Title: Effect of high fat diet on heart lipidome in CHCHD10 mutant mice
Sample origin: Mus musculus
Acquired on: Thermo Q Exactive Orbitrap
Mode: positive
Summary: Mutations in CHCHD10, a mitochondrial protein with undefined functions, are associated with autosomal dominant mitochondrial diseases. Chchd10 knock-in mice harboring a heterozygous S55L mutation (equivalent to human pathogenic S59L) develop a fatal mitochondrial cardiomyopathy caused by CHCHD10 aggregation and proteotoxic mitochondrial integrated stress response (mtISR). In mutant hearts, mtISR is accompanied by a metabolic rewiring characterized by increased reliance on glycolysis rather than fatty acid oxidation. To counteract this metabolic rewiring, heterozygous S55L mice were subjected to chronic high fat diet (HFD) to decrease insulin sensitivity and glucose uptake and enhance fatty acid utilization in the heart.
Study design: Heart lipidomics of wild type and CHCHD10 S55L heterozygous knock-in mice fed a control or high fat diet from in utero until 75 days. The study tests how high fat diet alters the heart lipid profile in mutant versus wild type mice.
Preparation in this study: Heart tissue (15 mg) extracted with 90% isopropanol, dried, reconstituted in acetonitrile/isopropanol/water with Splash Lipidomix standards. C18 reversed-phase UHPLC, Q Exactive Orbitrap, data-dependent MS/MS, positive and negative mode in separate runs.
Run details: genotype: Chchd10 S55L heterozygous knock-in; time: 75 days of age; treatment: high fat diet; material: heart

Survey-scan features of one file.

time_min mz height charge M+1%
5.70 621.3015 3.2e5 1 33
5.70 758.0274 2.6e5 - -
5.72 339.2887 2.8e6 1 20
5.72 584.3313 5.5e5 1 27
5.72 612.3652 4.1e5 1 31
5.72 524.2968 2.8e5 - -
5.72 955.5756 2.5e5 - -
5.74 596.3700 2.1e6 1 38
5.74 533.2841 7.6e5 1 27
5.74 511.3028 6.9e5 1 29
5.74 522.2561 6.7e5 1 21
5.74 556.3024 3.4e5 1 23
5.74 493.2917 3.2e5 1 28
5.74 800.5720 2.8e5 - -
5.74 460.2804 2.7e5 - -
5.76 305.2469 2.9e5 - -
5.76 664.4287 2.6e5 - -
5.76 555.2664 2.5e5 - -
5.80 485.2868 1.9e6 1 24
5.80 467.2763 1.7e6 1 29
5.80 313.2731 1.5e6 1 23
5.80 507.2691 1.5e6 1 22
5.80 508.3393 1.1e6 1 27
5.80 449.2654 8.3e5 1 34
5.80 515.3835 6.4e5 1 30
5.80 529.2510 4.9e5 1 21
5.80 788.6138 4.3e5 - -
5.80 756.5451 3.1e5 1 43
5.82 302.3048 3.9e6 1 21
5.82 284.2942 9.3e5 1 23
5.84 598.3493 2.7e5 1 42
5.86 712.5193 5.0e5 1 41
5.88 550.2897 2.8e6 1 33
5.88 504.3079 1.1e6 1 32
5.88 387.2888 7.9e5 1 28
5.88 572.2717 7.7e5 1 27
5.88 566.2642 4.5e5 1 30
5.90 504.3436 3.5e5 - -
5.92 534.2951 1.4e6 1 28
5.92 342.3361 9.3e5 1 20
5.92 668.4933 5.6e5 1 47
5.92 476.3731 3.2e5 1 35
5.92 365.3045 2.4e5 - -
5.94 518.3212 3.9e6 1 28
5.94 270.3150 1.5e6 1 20
5.94 493.2920 2.4e5 - -
5.98 450.3571 2.3e6 1 26
5.98 786.5992 1.4e6 1 47
5.98 788.6140 6.5e5 - -
5.98 810.5994 6.1e5 1 49
5.98 624.4671 4.6e5 1 43
5.98 876.7988 3.0e5 - -
5.98 758.5679 2.8e5 - -
5.98 760.5822 2.6e5 - -
5.98 806.5684 2.5e5 - -
5.98 782.5678 2.4e5 - -
6.00 256.2994 7.0e5 1 19
6.00 506.3601 3.8e5 - -
6.00 612.3649 3.8e5 1 43
6.00 491.2919 3.0e5 1 23
6.00 483.2856 2.7e5 - -
6.02 732.5457 3.0e5 1 47
6.04 368.3516 2.0e6 1 23
6.04 594.3521 1.1e6 1 37
6.04 556.3028 3.7e5 - -
6.04 360.3619 3.4e5 - -
6.04 610.3267 2.8e5 1 40
6.06 688.5189 2.8e5 1 50
6.08 551.3802 1.6e6 1 37
6.08 531.4043 1.1e6 1 10
6.08 629.3142 7.0e5 1 38
6.08 567.3542 7.0e5 - -
6.08 580.4410 4.9e5 1 39
6.08 606.3062 3.8e5 - -
6.08 664.2951 3.7e5 - -
6.08 438.3780 3.6e5 - -
6.08 468.3885 2.6e5 - -
6.10 612.3243 7.5e5 1 31
6.10 645.2884 4.0e5 - -
6.10 642.3137 2.5e5 - -
6.10 399.3575 2.4e5 - -
6.12 1043.7013 3.6e6 1 58
6.12 1065.6834 1.9e6 1 48
6.12 1050.7436 6.4e5 - -
6.14 462.2969 1.4e6 - -
6.14 1055.6422 1.1e6 1 73
6.14 778.9941 8.2e5 2 65
6.14 388.3414 8.1e5 - -
6.14 504.3438 7.5e5 1 39
6.14 644.4933 5.2e5 - -
6.16 603.2981 1.1e6 - -
6.16 454.2915 1.0e6 - -
6.16 651.4438 8.3e5 - -
6.16 939.6982 5.5e5 - -
6.16 659.2486 5.2e5 - -
6.18 1029.6255 3.1e6 1 64
6.18 478.3278 2.4e6 - -
6.18 786.5986 1.9e6 1 46
6.18 515.3127 1.2e6 - -
6.18 1098.6299 1.1e6 - -
6.18 1026.6592 8.6e5 - -
6.18 788.6128 7.8e5 - -
6.18 810.5987 7.1e5 - -
6.18 598.2643 5.2e5 - -
6.18 609.3086 2.8e5 - -
6.19 586.3076 1.7e6 - -
6.19 765.9856 1.7e6 2 81
6.19 479.3300 1.3e6 - -
6.19 1014.1537 1.2e6 - -
6.19 965.7141 5.3e5 - -
6.19 627.4071 4.2e5 - -
6.21 580.2919 8.8e5 - -
6.21 580.3602 7.2e5 - -
6.21 600.4666 5.8e5 - -
6.21 594.3525 4.9e5 - -
6.21 547.3569 3.9e5 - -
6.21 604.3024 3.5e5 - -
6.21 619.2727 3.3e5 - -
6.23 530.3233 2.0e6 1 34
6.23 552.3048 3.8e5 - -
6.23 459.2462 3.6e5 - -
6.25 1046.7116 4.6e6 1 69
6.25 594.3750 7.6e5 - -
6.25 1062.6858 6.2e5 - -
6.25 671.3377 3.9e5 - -
6.25 702.5350 3.2e5 - -
6.27 636.3578 1.1e6 - -
6.27 1023.7225 6.8e5 - -
6.29 1079.7710 4.0e6 1 65
6.29 1056.7833 1.6e6 - -
6.29 511.3871 1.4e6 - -
6.29 346.3327 1.0e6 1 17
6.29 527.3858 9.8e5 - -
6.29 619.3669 8.0e5 - -
6.29 1095.7455 6.2e5 1 54
6.29 1088.7016 6.0e5 - -
6.29 613.3514 4.3e5 - -
6.31 1072.7273 4.4e6 1 62
6.31 1043.7018 3.0e6 1 67
6.31 1076.7610 1.1e6 1 71
6.31 1049.7358 1.0e6 - -
6.31 286.3099 9.1e5 - -
6.31 566.3476 7.6e5 - -
6.31 1015.7431 6.7e5 - -
6.31 1030.6797 6.5e5 - -
6.31 556.4406 5.7e5 - -
6.31 1008.6988 4.1e5 - -
6.31 629.3147 3.9e5 - -
6.31 550.3507 3.6e5 - -
6.33 1065.6831 1.2e6 1 63
6.33 339.2887 7.4e5 - -
6.33 485.2885 5.9e5 1 45
6.33 612.3232 5.0e5 - -
6.33 523.3989 4.9e5 - -
6.33 1069.7165 4.8e5 - -
6.33 684.5042 4.1e5 - -
6.33 509.3016 3.0e5 - -
6.35 1004.6647 1.2e6 1 42
6.35 982.6831 1.2e6 1 65
6.35 788.6113 7.0e5 - -
6.35 482.4047 6.3e5 - -
6.35 507.2859 5.8e5 - -
6.35 614.4829 4.3e5 - -
6.35 595.3162 3.6e5 - -
6.35 1023.6368 3.1e5 - -
6.35 450.3575 3.0e5 - -
6.37 436.2813 1.1e6 1 30
6.37 997.6211 8.9e5 1 74
6.37 975.6394 8.3e5 1 48
6.37 463.1302 5.3e5 1 38
6.37 485.3042 4.0e5 - -
6.37 355.2406 3.8e5 - -
6.37 480.1572 3.5e5 1 40
6.37 971.6071 3.1e5 1 47
6.39 476.2741 5.7e6 1 26
6.39 313.2731 9.7e5 1 21
6.39 907.5768 9.2e5 1 57
6.39 492.2483 8.8e5 1 18
6.39 929.5592 6.6e5 1 57
6.39 598.3856 4.2e5 - -
6.39 371.1009 3.8e5 - -
6.39 951.5399 3.5e5 1 48
6.39 445.1196 3.5e5 1 43
6.41 498.2559 1.2e6 1 26
6.41 414.3571 6.7e5 1 39
6.41 512.4152 5.7e5 1 32
6.41 472.4007 3.0e5 - -
6.41 514.2302 2.9e5 - -
6.43 496.3983 1.6e6 1 38
6.43 621.3318 4.2e5 1 36
6.43 372.2894 3.1e5 - -
6.45 415.3885 6.9e5 1 26
6.47 564.3653 2.0e6 1 36
6.47 786.5995 1.1e6 1 53
6.47 392.3128 8.3e5 1 25
6.47 408.2866 6.5e5 1 27
6.47 810.5982 5.2e5 1 60
6.47 962.6179 4.6e5 1 42
6.47 902.8152 3.4e5 1 60
6.47 900.7991 3.3e5 - -
